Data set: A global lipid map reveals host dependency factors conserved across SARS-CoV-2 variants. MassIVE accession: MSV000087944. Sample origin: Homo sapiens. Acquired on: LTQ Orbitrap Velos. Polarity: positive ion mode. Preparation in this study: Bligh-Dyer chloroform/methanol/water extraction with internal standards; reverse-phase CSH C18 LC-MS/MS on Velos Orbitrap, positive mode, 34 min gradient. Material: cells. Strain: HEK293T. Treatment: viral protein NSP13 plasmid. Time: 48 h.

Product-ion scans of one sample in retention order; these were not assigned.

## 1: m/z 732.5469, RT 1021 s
strong (>30%): 184.0153
medium (5-30%): 185.0292 186.0594
weak (<5%): 672.6002 673.5820

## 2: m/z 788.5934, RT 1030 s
strong (>30%): 603.5525 647.5761 730.6525
medium (5-30%): 184.0139
weak (<5%): 210.9803 361.3366 413.0224 457.1844 474.3669 503.6136 505.3033 523.3152 616.7031 646.3223 650.4649 690.7105 698.3401 728.6078 729.7428 731.9894 732.8139 752.6939 769.8158 770.4953 771.5651

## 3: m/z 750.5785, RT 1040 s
strong (>30%): 184.0437 392.3650 609.7309 691.6892 692.5980
medium (5-30%): 359.3799 567.4630 579.7946 604.8827 609.0966 622.8480 663.6761 693.2872 732.7274
weak (<5%): 187.0972 198.0690 215.1827 257.2240 387.2987 411.4097 426.1844 437.4011 440.3688 446.4974 474.5220 490.3334 496.4044 498.3574 506.5652 546.4565 563.8776 588.2520 595.6742 656.6102 674.9572 731.4599

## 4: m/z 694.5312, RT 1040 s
strong (>30%): 184.0742
medium (5-30%): 185.0777 186.0786
weak (<5%): 125.0000 184.0502 694.5317

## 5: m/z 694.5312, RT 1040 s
strong (>30%): 184.0644 185.0820
medium (5-30%): 186.0820
weak (<5%): 553.6108 570.5424

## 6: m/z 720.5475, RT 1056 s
strong (>30%): 184.0741
medium (5-30%): 185.0778 186.0785 720.5433
weak (<5%): 125.0004 184.0945

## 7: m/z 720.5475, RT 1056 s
strong (>30%): 184.0645
medium (5-30%): 185.0508 186.0275
weak (<5%): 595.4676 596.5157 702.5636

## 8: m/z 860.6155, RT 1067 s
strong (>30%): 207.9988
medium (5-30%): 120.9667 146.9818 184.0737 264.2700 283.0201 573.4898 595.4698 653.5521 675.5330 677.5506 719.4676 801.5428
weak (<5%): 97.0117 150.8348 252.2680 323.9992 351.8326 382.8126

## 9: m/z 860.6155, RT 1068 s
strong (>30%): 675.6425 773.6380 778.6207 801.7579
medium (5-30%): 208.0618 258.1644 282.9889 518.5433 536.6960 603.5769 653.7607 674.6710 698.7170 740.7247 762.8055 772.5438 800.7928 802.7004
weak (<5%): 578.1031 578.9187 600.6600 618.7312 652.9008 673.9038 676.5284 693.7689 739.9717 758.0256 759.6733 761.6357 771.4339 784.6099 799.7447 841.7563 843.1090 843.7969

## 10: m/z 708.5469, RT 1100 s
strong (>30%): 184.0742
medium (5-30%): 185.0777 186.0785
weak (<5%): 125.0003 184.0453 184.0509

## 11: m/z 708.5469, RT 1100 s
strong (>30%): 184.0115
medium (5-30%): 184.9985 186.0125

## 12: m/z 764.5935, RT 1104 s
strong (>30%): 184.0743
medium (5-30%): 104.1075 339.2913 623.5049
weak (<5%): 91.0546 93.0704 95.0862 118.9727 133.1021 135.1175 187.1480 198.1222 200.7596 201.1657 216.8157 251.2946 254.0531 258.8827 312.0824 313.3724 323.1530 337.2744 432.9394 599.7709 619.1248 694.0665 746.5520 748.5743

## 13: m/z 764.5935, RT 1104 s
strong (>30%): 623.5729 706.6300
medium (5-30%): 184.0397 746.7094
weak (<5%): 339.4042 524.2986 579.6691 637.1384 705.1081 721.5133 734.5526

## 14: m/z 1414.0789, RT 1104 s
strong (>30%): 706.5803 707.5539 708.5419
medium (5-30%): 720.5663 721.5967 722.5416 890.6677 1355.0205
weak (<5%): 705.6631 709.2501 831.6331 889.6359 891.6298

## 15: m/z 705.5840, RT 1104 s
strong (>30%): 184.0741
medium (5-30%): 185.0779 186.0785
weak (<5%): 101.8701 102.0084 104.1078 119.1326 125.0001 129.9944 144.8981 198.8350 253.1167 253.2614 309.8113 322.6967 323.9681 324.0170 338.8162 349.3041 435.2620 452.8745 509.9879 578.5038 637.6364 675.7670

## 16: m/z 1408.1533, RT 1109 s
strong (>30%): 703.6439 704.6528 705.6462 886.6385 887.6869 888.6691
medium (5-30%): 686.3633
weak (<5%): 367.2151 702.2827 717.3544 718.3844 719.5538 889.3485 1349.4028 1390.3199

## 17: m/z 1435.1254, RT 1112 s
strong (>30%): 703.6248 704.7215 732.6006 733.5687 915.7064 916.6660
medium (5-30%): 746.6243 747.7098 914.7701
weak (<5%): 685.6443 686.7247 702.5004 717.6910 718.7740 725.7778 729.5636 731.1752 734.2637 818.7843 835.7516 836.8079 856.6771 857.6880 887.8112 897.7552 1082.8168 1377.0706

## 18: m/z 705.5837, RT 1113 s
strong (>30%): 184.0743
medium (5-30%): 185.0780 186.0788
weak (<5%): 125.0004

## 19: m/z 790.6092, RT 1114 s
strong (>30%): 183.9915 649.5057 732.5543
medium (5-30%): 262.2749 524.4079 605.6065 610.6213 628.6317
weak (<5%): 506.3940 591.5701 603.8077 612.7490 625.9586 650.3132 730.4856 733.3947 747.5648 772.5496

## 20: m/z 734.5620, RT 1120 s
strong (>30%): 184.0484
medium (5-30%): 185.0769 186.0858
weak (<5%): 497.4772

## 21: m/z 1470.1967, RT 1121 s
strong (>30%): 732.5834 738.6199 915.5878
medium (5-30%): 746.5848
weak (<5%): 720.7598 733.6505 734.5992 735.5706 736.6585 752.8011 835.7346 856.6537 914.3253 916.4254 921.8134

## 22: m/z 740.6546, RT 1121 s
strong (>30%): 184.0384
medium (5-30%): 185.0059 185.9734 599.5189 722.6583
weak (<5%): 681.5818 721.8954

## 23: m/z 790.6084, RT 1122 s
strong (>30%): 184.0407 732.5933
medium (5-30%): 524.3848 649.5766
weak (<5%): 166.1705 477.3932 506.4034 605.6780 607.8884 733.2297

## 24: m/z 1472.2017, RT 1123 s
strong (>30%): 732.6433 733.6688 734.6259 738.6908 739.7180 740.7186 915.5085 916.6476 917.7358
medium (5-30%): 746.6310 747.6621 748.7297
weak (<5%): 662.7264 721.6222 722.7544 731.4425 737.2625 752.8444 753.8669 754.8162 835.8185 856.8379 858.8641 918.6802 922.8400 1106.0797 1120.5605 1126.9469 1413.2643

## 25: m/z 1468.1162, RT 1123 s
strong (>30%): 184.0743
medium (5-30%): 185.0779 186.0785
weak (<5%): 125.0005 184.0949 198.0889 324.0260 732.5493 733.5612 734.5660 735.5670 1231.9862 1444.7347

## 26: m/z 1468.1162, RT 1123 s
strong (>30%): 733.6514 734.6499 735.6550
medium (5-30%): 732.6145 736.6566 747.7249 748.6930 749.7535 750.7388 918.7690 1409.3044
weak (<5%): 746.6669 860.7494 915.9022 916.7399 917.7457 919.7948

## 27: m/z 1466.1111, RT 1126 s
strong (>30%): 732.6479 733.6275 734.6331
medium (5-30%): 746.6411 747.6266 748.6520 916.5835 1407.1572
weak (<5%): 731.9976 735.2731 818.7169 915.2666 917.6565 1405.9783

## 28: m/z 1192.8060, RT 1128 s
strong (>30%): 989.7163 1007.4417 1045.7781 1063.5341 1101.7327 1119.2034 1119.8325
medium (5-30%): 259.2106 745.2679 780.6403 785.5597 801.5762 838.7043 839.6615 841.5118 843.6652 894.8342 895.5737 897.7411 899.6830 951.2845 1005.1230 1006.2388 1062.1284 1118.1664 1157.9253
weak (<5%): 673.4982 689.3396 729.4493 782.9099 783.5245 893.1623 950.4052 1065.2035 1116.9937 1135.8567

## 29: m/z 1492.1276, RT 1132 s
strong (>30%): 732.6386 733.6326 734.6515 758.6495 759.6760 760.6531
medium (5-30%): 746.7354 747.7203 748.6788 772.6804 773.6550 774.7218 916.7330 942.7941 1433.1090
weak (<5%): 731.2227 746.0468 818.7341 844.8696 898.7528 915.7404 917.7609 941.7156 943.7456 1430.9916 1432.1112

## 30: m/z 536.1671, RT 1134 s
strong (>30%): 149.0454 281.0521 299.0628 415.0381
medium (5-30%): 167.0561 221.0851 223.0645 239.0959 344.9775 359.0296
weak (<5%): 91.0577 225.0440 297.0833 299.1125 326.9664 341.0188 355.0713 503.1091
